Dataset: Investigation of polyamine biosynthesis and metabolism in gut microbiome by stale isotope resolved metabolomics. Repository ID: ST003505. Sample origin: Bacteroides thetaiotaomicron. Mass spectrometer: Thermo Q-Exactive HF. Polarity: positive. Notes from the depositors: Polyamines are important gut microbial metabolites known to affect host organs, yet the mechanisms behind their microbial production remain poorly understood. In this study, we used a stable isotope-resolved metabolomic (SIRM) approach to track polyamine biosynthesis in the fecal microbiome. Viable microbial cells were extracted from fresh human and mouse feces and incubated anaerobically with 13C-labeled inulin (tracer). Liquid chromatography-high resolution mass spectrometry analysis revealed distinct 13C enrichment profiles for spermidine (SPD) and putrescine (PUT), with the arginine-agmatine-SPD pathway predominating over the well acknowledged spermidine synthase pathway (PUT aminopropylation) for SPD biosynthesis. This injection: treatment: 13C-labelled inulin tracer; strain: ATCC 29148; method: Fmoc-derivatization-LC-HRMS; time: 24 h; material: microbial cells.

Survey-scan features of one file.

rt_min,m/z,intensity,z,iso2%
4.64,515.2449,8.8e5,1,-
4.64,340.1968,7.6e5,1,-
4.65,496.2767,1.1e6,1,-
4.65,113.9640,1.1e6,-,-
4.65,88.0237,9.6e5,-,-
4.65,267.6155,7.4e5,2,-
4.71,172.0758,7.9e5,1,-
4.73,429.2361,7.4e5,2,-
4.74,190.0864,1.8e6,-,-
4.74,106.9924,1.4e6,-,-
4.76,278.0606,9.3e5,-,-
4.77,113.9640,1.1e6,-,-
4.77,88.0237,8.7e5,-,-
4.77,132.5310,8.1e5,-,-
4.79,250.0655,9.1e5,1,-
4.79,222.0706,7.3e5,-,-
4.80,208.0970,8.7e5,-,-
4.80,227.0495,8.3e5,-,-
4.83,530.2976,3.1e6,1,-
4.84,88.0237,9.9e5,-,-
4.88,183.0681,4.3e6,-,-
4.89,311.1392,1.8e6,1,-
4.89,351.1133,1.4e6,1,-
4.89,145.0319,8.8e5,-,-
4.90,160.0520,1.4e6,2,-
4.90,180.5653,1.3e6,-,-
4.91,346.1343,7.5e6,1,2
4.91,228.2324,1.3e6,1,-
4.91,384.2230,1.3e6,1,-
4.91,549.2293,1.0e6,1,-
4.91,323.1183,9.3e5,1,-
4.92,171.5600,7.7e6,1,3
4.92,218.2116,2.1e6,1,-
4.92,264.1021,2.0e6,2,-
4.92,329.0810,1.9e6,1,-
4.94,156.0479,9.2e5,-,-
4.95,356.1916,2.3e6,1,-
4.95,172.0617,1.4e6,2,-
4.95,300.2779,1.3e6,2,-
4.97,238.1076,4.7e6,1,-
4.97,183.5699,9.5e5,-,-
4.97,200.5211,7.9e5,3,-
4.98,82.5377,2.2e6,-,-
4.98,192.1020,1.1e6,1,-
5.02,206.0814,2.0e6,1,-
5.06,262.2379,8.4e5,-,-
5.07,98.5125,1.5e6,-,-
5.08,284.1395,5.3e6,1,2
5.08,88.0237,8.8e5,-,-
5.09,314.1656,2.3e6,1,-
5.10,130.0653,1.2e6,-,-
5.10,176.0890,8.8e5,2,-
5.10,185.0944,7.7e5,-,-
5.12,187.5970,8.6e5,2,-
5.14,102.0343,2.6e6,-,-
5.14,161.0502,1.6e6,-,-
5.14,165.0759,1.3e6,-,-
5.14,277.1185,8.8e5,-,-
5.14,208.1334,8.6e5,1,-
5.14,306.6208,7.9e5,-,-
5.15,299.1491,1.7e6,1,-
5.15,232.0762,1.5e6,-,-
5.15,344.2068,8.4e5,1,-
5.15,405.1734,8.2e5,-,-
5.16,355.1963,8.4e5,-,-
5.17,88.0237,9.8e5,-,-
5.18,135.0806,1.9e6,-,-
5.19,214.0655,7.2e6,-,-
5.19,400.2178,4.7e6,1,4
5.19,111.0395,2.0e6,-,-
5.19,428.2493,1.5e6,1,-
5.20,204.0813,1.9e6,1,17
5.20,178.0570,1.2e6,-,-
5.23,186.0707,2.4e6,1,-
5.23,574.2867,1.6e6,1,-
5.23,270.1282,1.1e6,1,-
5.24,82.5377,2.4e6,-,-
5.24,216.0724,1.0e6,-,-
5.24,215.0689,9.3e5,-,-
5.31,279.1162,8.9e5,1,-
5.33,304.1124,2.0e6,1,19
5.34,91.0547,1.8e6,-,-
5.34,243.0877,1.8e6,1,-
5.37,399.2226,1.1e6,-,-
5.38,444.2440,6.3e6,1,-
5.38,472.2753,1.6e6,1,-
5.38,88.0237,1.3e6,-,-
5.38,449.1993,1.1e6,-,-
5.40,146.0601,4.2e6,-,-
5.40,79.0185,2.1e6,-,-
5.41,91.0547,2.4e6,-,-
5.42,118.0654,8.7e5,-,-
5.43,111.0394,2.3e6,-,-
5.43,246.1983,8.3e5,-,-
5.45,247.1442,4.2e6,1,-
5.48,111.0395,2.1e6,-,-
5.50,130.0081,5.9e6,-,-
5.50,471.2438,7.9e5,1,-
5.50,222.1126,7.7e5,-,-
5.52,88.0237,1.8e6,-,-
5.52,516.3015,1.2e6,1,-
5.53,488.2702,6.2e6,1,-
5.56,101.0795,1.6e6,-,-
5.56,493.2256,1.2e6,-,-
5.57,341.1861,3.1e6,1,-
5.57,79.0185,2.9e6,-,-
5.57,339.1702,1.1e6,-,-
5.58,239.0689,1.0e6,-,-
5.59,111.0394,3.3e6,-,-
5.59,82.5377,2.9e6,-,-
5.59,380.1270,1.2e6,-,-
5.59,390.1448,1.0e6,1,-
5.59,321.1597,8.2e5,-,-
5.60,125.9865,4.5e6,-,-
5.60,488.2293,3.9e6,1,6
5.60,397.1872,2.7e6,1,-
5.60,346.1551,1.9e6,1,-
5.60,89.0796,8.0e5,-,-
5.60,367.0501,7.5e5,-,-
5.61,249.0532,3.9e6,-,-
5.61,102.0343,3.1e6,-,-
5.61,311.1584,1.4e6,-,-
5.61,356.1357,1.2e6,1,-
5.61,729.2241,8.3e5,1,34
5.61,95.0609,8.2e5,-,-
5.61,91.0548,7.1e6,-,-
5.61,376.1869,1.8e6,1,-
5.61,537.2518,1.1e6,-,-
5.61,560.3274,7.9e5,1,-
5.61,144.0808,7.9e5,-,-
5.61,100.0332,7.8e5,-,-
5.62,220.0550,6.5e6,-,-
5.62,79.0185,3.3e6,-,-
5.62,395.0115,8.7e5,-,-
5.63,532.2965,4.6e6,1,-
5.63,267.0638,1.6e6,-,-
5.63,397.2117,1.3e6,1,-
5.63,334.1738,1.1e6,-,-
5.63,515.2700,1.1e6,-,-
5.63,241.0821,1.0e6,-,-
5.63,273.0320,8.0e5,-,-
5.64,275.0703,2.2e6,1,-
5.64,88.0237,1.6e6,-,-
5.65,433.1227,2.8e6,1,-
5.65,221.0122,2.5e6,-,-
5.65,252.0544,2.3e6,1,-
5.65,451.1332,1.5e6,1,-
5.65,297.0701,1.1e6,-,-
5.66,234.0439,3.6e6,-,-
5.66,216.0333,1.6e6,-,-
5.66,281.0263,1.2e6,-,-
5.67,144.0809,1.2e6,-,-
5.67,162.0914,1.2e6,-,-
5.67,551.2614,7.9e5,1,-
5.68,379.1235,4.6e6,-,-
5.68,410.2438,3.9e6,1,-
5.68,257.0597,3.7e6,-,-
5.68,300.1708,3.1e6,1,-
5.68,143.9969,1.7e6,-,-
5.68,256.0760,8.3e5,-,-
5.68,602.2643,8.0e5,1,-
5.68,160.0758,7.7e5,-,-
5.69,289.0764,3.8e6,-,-
5.69,261.0816,1.1e6,-,-
5.69,348.1707,8.7e5,-,-
5.69,240.0612,7.9e5,-,-
5.71,121.0651,1.0e6,-,-
5.72,221.0583,8.8e5,-,-
5.73,91.0548,4.0e6,-,-
5.73,79.0185,2.9e6,-,-
5.73,259.0970,1.9e6,-,-
5.73,157.1337,9.6e5,-,-
5.75,130.0081,6.5e6,-,-
5.76,127.9894,9.6e5,-,-
5.76,581.2780,8.4e5,-,-
5.76,188.2010,8.1e5,-,-
5.77,325.1732,2.7e6,-,-
5.77,425.2190,1.3e6,1,37
5.78,91.0548,4.0e6,-,-
5.78,451.1977,3.4e6,1,-
5.78,576.3228,3.1e6,1,-
5.78,86.0970,8.1e5,-,-
5.79,323.1755,3.5e6,-,-
5.79,342.2639,2.5e6,1,-
5.79,367.2019,1.9e6,1,-
5.79,523.2558,1.2e6,1,-
5.80,326.1758,2.0e6,1,-
5.80,81.2965,1.9e6,-,-
5.80,351.2068,1.7e6,1,-
5.81,178.0790,4.4e6,1,-
5.81,81.2981,1.2e6,-,-
5.82,326.8952,8.2e5,-,-
5.82,323.4997,8.1e5,-,-
5.83,307.1442,8.8e5,-,-
5.83,234.1159,7.3e5,-,-
5.84,278.1783,2.3e6,-,-
5.84,325.2264,8.9e5,-,-
5.85,620.3488,1.5e6,-,-
5.85,202.1439,8.6e5,-,-
5.86,277.1751,8.4e5,-,-
